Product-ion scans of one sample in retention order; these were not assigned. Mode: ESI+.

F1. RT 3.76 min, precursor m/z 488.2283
86.0957 (10), 100.0210 (12), 157.0419 (8), 163.0791 (9), 170.0490 (6), 188.0653 (7), 199.1733 (6), 203.0471 (100), 205.0410 (7), 213.1270 (7), 215.0848 (7), 217.1331 (7), 235.1041 (7), 271.1920 (7), 289.1790 (12), 293.2060 (11), 302.1451 (6), 309.0864 (6), 409.2277 (7), 412.7557 (7), 443.2153 (9), 467.1641 (11), 470.2432 (8), 471.1969 (6), 473.2835 (7), 485.2314 (54), 486.2357 (19), 488.2331 (36)

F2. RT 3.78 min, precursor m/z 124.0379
90.9468 (4), 124.0384 (100)

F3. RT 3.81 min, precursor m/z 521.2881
86.0967 (14), 122.0253 (6), 123.1190 (6), 130.0472 (6), 130.0686 (5), 145.0600 (7), 161.1295 (8), 162.0208 (7), 163.0375 (5), 169.1341 (6), 213.1641 (5), 250.0824 (5), 253.1353 (5), 312.1812 (5), 314.1640 (6), 321.2207 (5), 343.2071 (6), 349.6643 (5), 409.2743 (5), 437.2880 (5), 447.1313 (5), 459.2324 (6), 498.4877 (11), 501.1817 (5), 507.4897 (7), 518.2769 (6), 519.2364 (11), 521.2880 (100)

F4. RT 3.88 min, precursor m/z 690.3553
86.0968 (20), 120.0781 (9), 147.1128 (4), 159.0854 (4), 173.1264 (5), 195.0812 (6), 199.1809 (15), 213.1227 (7), 215.1429 (4), 227.1754 (11), 253.0957 (5), 270.0515 (6), 279.2083 (4), 293.2072 (4), 326.2431 (8), 330.1617 (6), 355.1482 (4), 388.8519 (4), 404.1865 (4), 530.3401 (7), 625.7741 (5), 666.8873 (4), 686.3077 (4), 687.6934 (6), 688.2707 (4), 688.3660 (6), 688.7111 (8), 690.3580 (100)

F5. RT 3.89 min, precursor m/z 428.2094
86.0963 (3), 100.0216 (5), 135.0502 (2), 146.0256 (100), 147.0296 (4), 151.0699 (2), 159.0931 (5), 159.1132 (2), 166.0897 (2), 204.0677 (8), 225.1429 (2), 293.1726 (2), 300.1261 (3), 300.1719 (4), 328.1901 (2), 347.1801 (2), 364.1939 (2), 373.2365 (2), 381.0398 (3), 385.1829 (2), 409.2592 (2), 410.2150 (4), 410.2501 (3), 412.2404 (2), 426.1633 (3), 426.2009 (3), 426.2557 (3), 428.2090 (57)

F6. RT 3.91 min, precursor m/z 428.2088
81.0700 (4), 100.0202 (6), 115.0395 (4), 120.0807 (5), 145.1010 (6), 146.0252 (100), 165.1257 (4), 175.8774 (4), 188.0826 (6), 195.0027 (5), 204.0685 (5), 209.8347 (4), 236.1740 (4), 246.1506 (4), 247.0887 (7), 269.1554 (4), 279.1375 (4), 301.2069 (6), 302.2080 (4), 310.2344 (4), 380.2088 (4), 388.8441 (4), 409.1969 (6), 412.2271 (4), 418.2087 (4), 426.1693 (5), 426.2548 (4), 428.2087 (34)

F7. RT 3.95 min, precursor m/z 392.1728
76.0231 (7), 114.0009 (5), 119.0904 (6), 120.0112 (10), 122.0258 (8), 125.0962 (5), 127.0597 (5), 130.0485 (5), 135.0798 (5), 139.0662 (5), 146.1143 (8), 161.0965 (7), 167.1046 (5), 179.1043 (6), 184.0090 (5), 189.0916 (12), 197.1230 (6), 201.1685 (5), 202.0179 (11), 207.1002 (7), 229.0922 (11), 243.1116 (5), 257.1187 (11), 266.1210 (7), 271.1421 (5), 282.1152 (11), 328.1195 (15), 392.1729 (100)

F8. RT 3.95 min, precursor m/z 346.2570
76.0402 (7), 111.1077 (7), 117.0694 (9), 128.1430 (7), 130.0380 (6), 131.0481 (13), 140.1394 (6), 158.1559 (12), 160.1322 (7), 165.9417 (7), 172.1209 (6), 176.0704 (6), 184.1284 (7), 203.1135 (8), 209.1103 (7), 214.1362 (8), 221.1110 (9), 230.0282 (7), 243.0391 (7), 278.1228 (9), 296.8527 (10), 299.0945 (8), 310.1721 (8), 311.2171 (8), 312.1328 (9), 328.2303 (7), 329.2568 (7), 346.2610 (100)

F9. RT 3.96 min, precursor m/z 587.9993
86.0946 (29), 120.0813 (44), 130.0689 (18), 136.0708 (18), 175.1204 (17), 195.0844 (17), 199.1830 (100), 213.1202 (33), 227.1759 (76), 293.2147 (16), 343.1594 (24), 399.2057 (17), 432.6722 (17), 448.1765 (25), 449.1425 (17), 489.2595 (20), 493.7839 (20), 504.3088 (20), 534.2366 (16), 552.2103 (17), 556.2721 (17), 570.2542 (19), 570.4021 (20), 585.2977 (18), 585.3541 (18), 586.3044 (59), 586.3648 (26), 587.9958 (48)

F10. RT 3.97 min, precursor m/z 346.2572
76.0393 (9), 117.0385 (21), 125.0920 (8), 139.1137 (7), 145.1001 (8), 155.0881 (7), 163.1157 (8), 169.0825 (10), 171.0774 (10), 173.1091 (11), 178.0449 (8), 184.0140 (8), 186.0928 (12), 197.1342 (7), 214.0886 (21), 228.1744 (10), 235.1220 (8), 259.0825 (7), 284.1527 (8), 309.1678 (11), 310.0395 (10), 310.0793 (10), 312.1744 (8), 321.7092 (8), 326.8087 (10), 327.0497 (9), 327.1780 (9), 346.2582 (100)

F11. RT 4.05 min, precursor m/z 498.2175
86.0965 (14), 135.0445 (14), 143.0838 (13), 156.1405 (18), 165.0713 (18), 174.0903 (15), 184.0731 (87), 198.1300 (14), 213.1205 (72), 214.1290 (18), 227.1790 (14), 274.2270 (16), 277.2167 (22), 283.1929 (22), 286.1543 (15), 380.2267 (14), 382.2312 (22), 447.2695 (18), 459.2101 (14), 461.3299 (14), 462.2750 (15), 478.2991 (18), 480.1875 (31), 480.2748 (24), 482.1878 (19), 485.2740 (21), 496.2623 (49), 498.2193 (100)

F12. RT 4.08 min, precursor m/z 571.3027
86.0975 (2), 117.0673 (2), 119.0870 (2), 122.0277 (2), 130.0481 (7), 130.0849 (2), 131.0540 (2), 143.0836 (4), 144.1024 (3), 159.0891 (2), 162.0247 (2), 164.0347 (2), 169.1023 (2), 171.1136 (2), 183.1145 (2), 229.1604 (2), 240.1756 (2), 263.1249 (2), 313.1029 (2), 442.2605 (2), 498.2775 (2), 516.1892 (2), 526.5021 (3), 527.0140 (2), 527.5076 (2), 569.2863 (28), 569.5718 (2), 571.3033 (100)

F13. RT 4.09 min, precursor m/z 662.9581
129.1010 (26), 187.0856 (28), 188.0679 (18), 213.1168 (22), 221.0439 (22), 224.9544 (19), 241.1283 (18), 267.1225 (19), 302.1487 (64), 334.6565 (17), 396.6844 (19), 414.2474 (28), 428.2701 (26), 506.6945 (18), 512.2157 (24), 542.2850 (27), 562.2338 (17), 568.1480 (17), 579.5848 (17), 583.2463 (16), 585.2925 (19), 595.9222 (26), 599.0849 (22), 656.6263 (17), 657.9609 (19), 660.2535 (28), 660.3135 (17), 662.9644 (100)

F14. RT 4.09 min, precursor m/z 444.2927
99.0801 (2), 137.0912 (2), 144.1002 (5), 155.1053 (2), 165.1251 (2), 172.0827 (2), 211.1434 (2), 219.1467 (2), 223.1703 (3), 228.9596 (2), 247.1677 (4), 253.1060 (6), 255.1700 (2), 271.1433 (2), 277.2187 (2), 293.2010 (3), 346.2642 (5), 367.2137 (3), 368.2386 (8), 401.9072 (2), 406.0905 (2), 413.1511 (2), 424.2342 (3), 426.2145 (2), 428.2905 (2), 442.1758 (3), 442.2850 (2), 444.2941 (100)

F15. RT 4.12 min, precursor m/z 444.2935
113.0564 (6), 125.0556 (6), 136.0693 (9), 142.0440 (6), 171.0621 (6), 223.1683 (8), 232.1560 (6), 237.1748 (8), 244.0428 (7), 251.1167 (7), 319.1544 (8), 336.7112 (8), 346.2491 (9), 347.2562 (9), 367.2157 (14), 368.2372 (17), 369.1299 (9), 383.2196 (7), 384.2421 (6), 389.2759 (9), 420.9157 (7), 428.2952 (8), 441.7146 (6), 442.1833 (11), 442.2665 (9), 442.3715 (8), 442.7433 (7), 444.2941 (100)

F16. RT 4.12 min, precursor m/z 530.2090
148.0042 (19), 149.0982 (14), 151.1074 (13), 155.0819 (13), 159.1109 (15), 173.1151 (15), 203.0455 (32), 211.1318 (43), 223.1412 (13), 293.2109 (100), 294.2108 (19), 311.2163 (15), 317.1530 (18), 333.2030 (14), 335.2259 (23), 385.1862 (16), 432.2424 (20), 433.2467 (13), 450.2502 (56), 451.2467 (15), 460.2408 (13), 478.2695 (13), 485.7500 (13), 511.2573 (30), 513.2449 (15), 527.2611 (13), 528.2466 (13), 528.3041 (23)

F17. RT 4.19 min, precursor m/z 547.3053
85.0303 (2), 122.0254 (3), 130.0480 (4), 135.0754 (2), 144.1008 (3), 157.0546 (2), 163.1508 (2), 164.0347 (4), 205.0884 (2), 205.1568 (5), 222.0155 (2), 225.1119 (2), 246.1202 (2), 255.1765 (3), 299.1566 (2), 300.1480 (2), 347.1509 (2), 390.1823 (3), 407.0617 (2), 462.7888 (2), 482.0416 (2), 526.5007 (4), 528.2401 (2), 543.2550 (2), 544.2712 (2), 544.3394 (2), 545.2896 (26), 547.3048 (100)

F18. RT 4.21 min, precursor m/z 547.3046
79.8698 (7), 86.0967 (11), 131.0545 (7), 164.0448 (12), 175.1216 (9), 186.0931 (7), 212.1150 (8), 217.0558 (6), 225.0942 (7), 233.1597 (8), 233.1866 (8), 235.0941 (7), 239.1096 (7), 303.1362 (8), 315.2043 (7), 344.1993 (7), 403.1720 (7), 406.3039 (7), 422.2932 (7), 465.5607 (7), 466.2683 (7), 504.2293 (7), 526.4964 (8), 526.7795 (8), 534.2024 (8), 544.2834 (10), 545.2849 (23), 547.3025 (100)

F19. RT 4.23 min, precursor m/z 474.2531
90.9988 (15), 105.0670 (14), 128.0836 (17), 186.0525 (19), 213.1246 (17), 214.1291 (23), 259.2072 (22), 265.1787 (17), 267.1733 (18), 293.2065 (22), 312.1604 (14), 314.2095 (16), 332.1537 (15), 333.1753 (24), 351.1823 (43), 361.1655 (15), 402.9874 (15), 423.1598 (15), 425.3000 (17), 435.1836 (22), 435.6682 (15), 449.1438 (17), 456.2664 (20), 460.1688 (15), 467.1733 (17), 472.1966 (15), 472.3273 (23), 474.2522 (100)

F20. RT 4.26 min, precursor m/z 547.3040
85.0267 (8), 130.0462 (7), 130.9980 (3), 140.1110 (3), 149.0953 (3), 163.1467 (3), 177.1649 (3), 201.0756 (7), 205.1605 (3), 209.0149 (3), 216.1249 (4), 223.1694 (6), 239.0785 (3), 247.9478 (3), 274.1574 (3), 285.1045 (3), 291.1918 (4), 297.1324 (3), 338.2034 (3), 340.2222 (4), 343.1918 (3), 374.2434 (3), 469.1524 (3), 526.5324 (3), 527.1760 (3), 535.7558 (3), 544.2611 (3), 547.3027 (100)

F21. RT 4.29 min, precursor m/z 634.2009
97.1080 (3), 120.0805 (10), 148.0043 (4), 148.0889 (4), 233.1620 (5), 234.1636 (3), 269.0118 (3), 349.0748 (3), 380.2950 (3), 484.2446 (5), 500.2148 (10), 501.2181 (5), 502.2168 (4), 518.2239 (12), 519.2267 (6), 520.2690 (11), 521.2816 (3), 536.1201 (3), 536.2347 (100), 537.2373 (31), 539.2413 (4), 554.2497 (12), 555.2581 (4), 618.2391 (4), 618.2715 (5), 619.2515 (3), 632.2971 (15), 632.6228 (13)

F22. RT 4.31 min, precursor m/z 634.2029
86.0957 (3), 218.0757 (3), 228.1000 (2), 305.1785 (3), 315.2439 (3), 484.2449 (3), 485.2551 (2), 500.2092 (7), 502.2576 (2), 518.2313 (11), 519.2263 (4), 520.2689 (10), 521.2680 (2), 536.2360 (100), 537.2390 (19), 538.2326 (5), 538.2667 (3), 540.2272 (2), 540.2438 (2), 542.2555 (4), 554.2488 (8), 618.2321 (5), 619.3297 (2), 620.2532 (3), 629.0946 (2), 631.3253 (2), 632.2804 (2), 632.6205 (3)

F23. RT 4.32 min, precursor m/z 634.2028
116.0752 (4), 148.0013 (3), 229.1095 (4), 244.1487 (3), 257.1106 (3), 270.1419 (3), 450.7658 (3), 484.2480 (6), 500.2206 (16), 502.2519 (7), 503.2606 (3), 518.2258 (9), 519.2377 (5), 520.2722 (8), 521.2700 (5), 522.2647 (5), 536.1648 (4), 536.2330 (100), 537.2367 (39), 538.2386 (8), 540.2308 (4), 552.2813 (3), 554.2393 (5), 554.2839 (4), 618.2418 (3), 628.3524 (4), 632.3809 (4), 632.6218 (3)

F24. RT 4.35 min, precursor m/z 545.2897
85.0280 (3), 130.0484 (3), 157.0495 (3), 157.1018 (2), 164.0372 (10), 199.0590 (3), 203.0918 (2), 218.1388 (2), 222.1588 (2), 239.1644 (3), 284.1822 (2), 293.2117 (3), 305.1508 (3), 314.0640 (2), 335.1686 (2), 384.2739 (2), 429.1725 (2), 465.3257 (2), 468.3092 (2), 471.3096 (2), 498.4940 (2), 508.2379 (2), 526.5126 (3), 528.2595 (3), 536.3087 (2), 542.2042 (2), 543.2459 (7), 545.2875 (100)

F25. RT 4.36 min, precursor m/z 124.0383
113.9629 (8), 124.0380 (100)

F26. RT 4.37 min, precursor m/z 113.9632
90.9475 (32), 99.9482 (9), 113.9627 (100)

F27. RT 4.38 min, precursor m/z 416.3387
115.0737 (6), 122.0282 (9), 130.0521 (7), 155.0837 (12), 162.1372 (5), 165.0927 (5), 171.1084 (8), 215.1833 (7), 237.1446 (9), 241.0808 (6), 277.1971 (7), 284.0251 (6), 294.1914 (8), 299.2025 (6), 317.2096 (10), 317.2571 (6), 319.2350 (9), 335.2133 (9), 361.1901 (7), 381.2146 (6), 391.0793 (6), 396.1967 (7), 397.2098 (9), 397.2612 (5), 409.1017 (6), 414.1959 (7), 414.2203 (12), 416.3359 (100)

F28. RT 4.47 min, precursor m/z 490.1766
171.0780 (20), 173.0940 (18), 175.1491 (12), 212.1561 (12), 259.0834 (16), 273.1032 (14), 289.1691 (14), 293.2078 (15), 333.1707 (19), 351.1190 (12), 351.1836 (50), 352.1796 (26), 369.1938 (100), 369.2432 (16), 370.1985 (14), 371.1812 (16), 387.2022 (24), 403.2410 (17), 447.1636 (12), 449.1527 (45), 465.1609 (19), 467.1597 (36), 470.2788 (14), 473.2316 (16), 482.6885 (13), 482.8453 (13), 488.2690 (12), 488.3186 (14)

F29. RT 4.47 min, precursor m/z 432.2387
101.0639 (14), 147.0290 (11), 147.0814 (13), 162.1162 (11), 165.0911 (17), 195.1213 (12), 205.1659 (12), 279.2295 (25), 291.1770 (10), 291.2030 (22), 293.2120 (15), 309.2054 (11), 311.2254 (17), 313.1467 (12), 314.1902 (10), 332.1492 (10), 339.1220 (10), 351.1820 (20), 353.2310 (12), 394.2229 (10), 396.2220 (13), 413.6834 (11), 414.2249 (23), 415.2466 (12), 424.2691 (10), 430.2254 (47), 430.3116 (35), 432.2414 (100)

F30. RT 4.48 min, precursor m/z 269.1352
110.1038 (6), 121.1050 (13), 129.0693 (8), 173.0483 (7), 206.0840 (8), 211.1385 (5), 223.1292 (12), 230.8660 (13), 242.0748 (8), 245.1000 (7), 246.9871 (11), 248.0677 (8), 267.1732 (6), 269.1331 (100)

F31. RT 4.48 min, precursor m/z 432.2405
95.0870 (7), 102.0918 (6), 139.1073 (7), 146.0272 (11), 165.0914 (7), 171.1022 (8), 193.1253 (6), 222.0927 (6), 232.0997 (6), 242.1217 (7), 258.1100 (8), 287.1568 (6), 293.2144 (7), 294.2371 (6), 311.2257 (12), 335.2018 (7), 351.2142 (8), 362.1989 (9), 396.2395 (7), 399.2111 (7), 407.1954 (6), 412.2121 (8), 413.1768 (9), 414.2354 (16), 430.2019 (8), 430.2399 (19), 430.3169 (11), 432.2391 (100)

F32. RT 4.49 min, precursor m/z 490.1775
147.1166 (15), 169.0932 (10), 185.1337 (11), 194.1131 (12), 197.0832 (10), 206.1643 (10), 215.1444 (12), 218.0641 (13), 234.1484 (10), 243.0871 (16), 333.1689 (26), 349.1750 (15), 351.1816 (70), 351.2176 (18), 352.1913 (30), 353.2252 (13), 367.1764 (18), 369.1966 (100), 370.1913 (13), 371.2693 (12), 387.2068 (12), 392.7221 (11), 403.2344 (19), 431.1377 (10), 449.1577 (39), 450.1593 (15), 467.1599 (31), 471.2411 (11)

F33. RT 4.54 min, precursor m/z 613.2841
84.0476 (16), 127.8836 (16), 148.0047 (16), 208.0563 (15), 217.1264 (20), 294.1631 (14), 337.2569 (27), 338.2521 (24), 383.1988 (20), 420.1345 (14), 462.2642 (84), 466.2152 (18), 480.3723 (13), 481.2881 (15), 484.2454 (19), 497.2736 (41), 498.2870 (100), 499.2980 (13), 502.2632 (27), 516.3033 (13), 520.2678 (22), 533.3210 (30), 539.5348 (16), 577.7701 (14), 598.2828 (13), 610.3424 (16), 611.3331 (26), 613.2855 (19)

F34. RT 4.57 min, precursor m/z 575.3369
85.0285 (5), 86.0975 (6), 127.0772 (12), 155.1054 (5), 164.0411 (5), 169.0717 (5), 241.0948 (5), 273.0472 (5), 285.1157 (6), 299.1361 (5), 303.1529 (7), 319.2398 (5), 335.2232 (5), 339.2336 (6), 373.1780 (5), 413.2261 (5), 462.2683 (7), 462.8198 (5), 475.2639 (6), 502.4646 (5), 526.2193 (6), 526.5015 (9), 535.4754 (6), 537.3181 (9), 559.2629 (5), 572.2691 (8), 573.3029 (11), 575.3370 (100)

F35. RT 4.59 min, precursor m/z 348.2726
76.0393 (11), 81.0695 (9), 82.0568 (10), 91.0547 (9), 107.0815 (11), 110.0724 (11), 149.0871 (12), 158.0756 (11), 170.1111 (9), 173.0948 (12), 194.1188 (10), 197.1157 (9), 202.1265 (13), 214.9979 (12), 224.1781 (10), 227.2015 (20), 275.1010 (10), 276.2237 (15), 277.1634 (13), 277.2172 (11), 281.0900 (9), 282.2475 (9), 292.1369 (11), 307.2520 (9), 320.8830 (10), 329.1813 (13), 330.2664 (22), 348.2730 (100)

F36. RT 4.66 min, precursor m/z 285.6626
76.0182 (19), 85.0277 (44), 105.0692 (23), 107.0482 (30), 109.0997 (15), 116.0163 (54), 119.0831 (38), 130.0878 (16), 133.0635 (21), 137.1310 (29), 144.0145 (25), 145.0656 (13), 155.0970 (46), 162.0204 (100), 162.1075 (76), 167.1075 (13), 172.1382 (13), 179.0426 (14), 196.0870 (13), 213.1427 (16), 229.9457 (15), 234.1491 (34), 243.1436 (14), 256.1549 (43), 257.2484 (15), 270.1680 (24), 278.1521 (15), 282.1732 (33)

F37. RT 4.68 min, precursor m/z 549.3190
111.1228 (1), 118.0318 (2), 122.0255 (1), 130.0492 (7), 130.0882 (1), 137.0962 (1), 144.1026 (2), 163.0900 (1), 164.0374 (2), 189.0500 (1), 189.1621 (3), 291.1031 (2), 294.2077 (1), 341.1082 (1), 349.1909 (1), 351.1701 (1), 367.1779 (1), 384.2230 (2), 396.1701 (2), 526.9919 (1), 527.9956 (1), 530.2892 (2), 546.2891 (3), 546.9411 (1), 547.1898 (2), 547.2523 (2), 547.3018 (13), 549.3204 (100)

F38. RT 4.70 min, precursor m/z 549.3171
81.0688 (4), 95.0823 (5), 122.0294 (7), 130.0486 (10), 171.0798 (5), 173.1124 (7), 176.0360 (5), 221.0838 (5), 223.1701 (5), 227.1404 (4), 265.1604 (4), 296.2196 (5), 323.2547 (4), 333.2386 (4), 342.2134 (6), 367.1836 (16), 386.1585 (5), 413.2684 (6), 473.1477 (4), 504.0223 (6), 526.9952 (11), 531.2606 (4), 531.3713 (5), 539.1195 (5), 546.2896 (8), 547.2211 (5), 547.3100 (36), 549.3233 (100)

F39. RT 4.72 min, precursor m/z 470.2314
81.0696 (20), 121.0820 (11), 130.0485 (15), 162.0185 (14), 177.1243 (12), 181.1036 (20), 234.1265 (13), 236.1460 (23), 277.1475 (15), 277.1811 (11), 283.1102 (13), 299.1761 (14), 339.1694 (13), 341.1788 (23), 355.2537 (11), 365.1840 (26), 373.2786 (24), 380.1892 (11), 410.2034 (12), 424.2095 (11), 451.1588 (13), 452.2190 (31), 453.2812 (14), 467.2277 (14), 467.2760 (11), 468.2032 (25), 468.2702 (12), 470.2320 (100)

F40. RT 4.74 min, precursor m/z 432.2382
99.0801 (16), 116.0702 (17), 146.0248 (28), 149.1338 (20), 175.1092 (14), 268.1881 (15), 274.0730 (16), 291.2031 (16), 293.2113 (40), 294.2122 (18), 295.2157 (18), 311.1412 (15), 315.2229 (18), 320.0438 (14), 333.1996 (22), 334.2011 (18), 335.2179 (16), 351.2148 (36), 352.2490 (19), 353.2435 (17), 368.1594 (18), 395.8955 (16), 412.2423 (14), 416.2368 (17), 417.3351 (24), 430.1881 (16), 430.3104 (27), 432.2377 (100)

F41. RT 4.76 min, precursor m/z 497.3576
126.0218 (7), 130.0427 (7), 164.0380 (7), 213.1596 (8), 227.1378 (9), 237.1512 (10), 239.1730 (7), 277.2166 (10), 293.2177 (9), 295.1281 (7), 295.2284 (22), 317.2019 (9), 319.2250 (10), 343.2403 (8), 349.1559 (9), 379.2415 (7), 416.2406 (8), 418.2494 (7), 422.2912 (7), 461.3386 (17), 462.2664 (10), 463.2655 (8), 464.2790 (10), 478.1900 (9), 479.3437 (21), 481.2703 (7), 495.2580 (10), 497.3590 (100)

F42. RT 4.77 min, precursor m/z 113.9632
90.9453 (12), 113.9612 (100)

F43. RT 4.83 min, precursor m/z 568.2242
374.2714 (3), 393.2088 (23), 394.2002 (6), 409.2046 (3), 411.2200 (50), 412.2310 (8), 413.2219 (5), 429.2293 (26), 430.2385 (14), 433.2236 (3), 447.2416 (32), 448.2466 (7), 465.2395 (4), 465.2597 (5), 491.1766 (6), 492.1900 (3), 509.1871 (11), 510.1975 (8), 527.1988 (57), 528.2016 (15), 529.1924 (6), 545.2102 (100), 546.2160 (23), 547.2126 (9), 549.1941 (3), 557.3066 (4), 563.2117 (4), 565.3860 (6)

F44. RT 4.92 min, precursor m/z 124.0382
123.0532 (20), 123.0945 (3), 124.0177 (4), 124.0389 (100), 124.0834 (12)

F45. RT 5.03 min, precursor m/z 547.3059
110.0731 (12), 170.0619 (12), 188.1621 (12), 227.1474 (13), 233.1182 (12), 262.2285 (12), 266.0820 (12), 270.1388 (14), 295.1547 (16), 325.2033 (18), 344.6649 (13), 347.2587 (15), 423.1945 (12), 427.2022 (23), 463.2088 (27), 465.4645 (12), 467.2720 (15), 495.1854 (12), 503.7328 (14), 507.2564 (12), 509.2502 (12), 526.0146 (14), 526.5126 (16), 527.0194 (17), 532.3115 (22), 536.9917 (14), 545.3076 (22), 547.3043 (100)

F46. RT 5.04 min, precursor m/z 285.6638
76.0216 (20), 81.0687 (22), 127.1016 (12), 156.0787 (15), 159.0897 (14), 176.0808 (13), 185.0923 (14), 188.0997 (12), 196.0948 (16), 200.1042 (13), 203.0532 (14), 206.1145 (42), 215.1137 (22), 224.1245 (88), 226.0978 (14), 233.1286 (100), 242.1316 (64), 251.1374 (50), 253.8178 (12), 257.2423 (13), 260.1432 (33), 261.1184 (12), 263.1407 (20), 267.2254 (13), 269.1480 (12), 271.1183 (14), 272.1530 (46), 274.1562 (12)

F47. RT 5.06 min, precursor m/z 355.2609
85.1003 (8), 96.0895 (7), 133.1007 (7), 139.1065 (13), 145.1040 (8), 147.1211 (19), 165.1255 (8), 179.0930 (7), 191.0994 (7), 206.1544 (7), 208.0798 (7), 221.1563 (7), 235.1703 (8), 270.0576 (7), 277.0854 (7), 281.1932 (8), 288.1332 (7), 289.1481 (10), 289.1984 (8), 292.2036 (9), 300.2668 (10), 325.0288 (8), 335.2449 (8), 337.1930 (8), 337.2460 (8), 353.2213 (14), 353.2947 (8), 355.2607 (100)

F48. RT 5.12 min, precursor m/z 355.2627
95.0517 (6), 104.0778 (7), 115.0274 (6), 138.1371 (7), 145.1054 (10), 147.1215 (6), 159.1137 (7), 161.1323 (7), 173.1338 (5), 179.1019 (6), 193.1160 (6), 199.1458 (17), 201.1516 (6), 229.1579 (6), 239.1793 (5), 243.8425 (7), 246.8449 (9), 254.2124 (6), 293.1785 (11), 302.0389 (5), 314.1334 (7), 317.1740 (6), 321.2598 (7), 330.6532 (6), 342.1333 (6), 353.2285 (11), 353.2592 (7), 355.2633 (100)

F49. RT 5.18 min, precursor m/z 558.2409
137.0962 (18), 155.1059 (17), 193.1201 (16), 239.1634 (25), 253.1389 (11), 275.2040 (29), 277.1928 (11), 291.1920 (12), 293.2069 (18), 321.2419 (100), 322.2457 (25), 344.1709 (12), 354.2114 (21), 355.2700 (10), 418.1345 (10), 442.2448 (11), 460.2682 (18), 462.2608 (11), 463.1802 (13), 478.2808 (60), 479.2022 (11), 479.2798 (13), 515.1877 (11), 523.3022 (10), 528.3429 (11), 547.7656 (12), 555.2842 (14), 556.3638 (13)

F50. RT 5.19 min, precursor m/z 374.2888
119.0835 (5), 129.0548 (4), 129.0961 (5), 155.1060 (17), 160.1314 (6), 173.1330 (4), 197.1190 (6), 200.1561 (4), 201.1475 (19), 202.1539 (7), 227.1431 (5), 237.1828 (6), 243.1722 (5), 260.1813 (9), 289.2153 (4), 291.2274 (5), 304.2565 (6), 310.1151 (4), 313.0985 (4), 313.2105 (7), 319.2078 (4), 343.2711 (7), 352.0875 (4), 355.2624 (35), 356.2648 (12), 358.2396 (5), 365.6546 (4), 374.2879 (100)

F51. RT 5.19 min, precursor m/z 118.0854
116.9721 (6), 117.0631 (5), 117.9776 (5), 118.0661 (6), 118.0862 (100)

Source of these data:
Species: Mus musculus
MS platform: maXis
Preparation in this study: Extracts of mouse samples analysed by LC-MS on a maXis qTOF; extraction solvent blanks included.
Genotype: wild type
Model: MUP-uPA
Project: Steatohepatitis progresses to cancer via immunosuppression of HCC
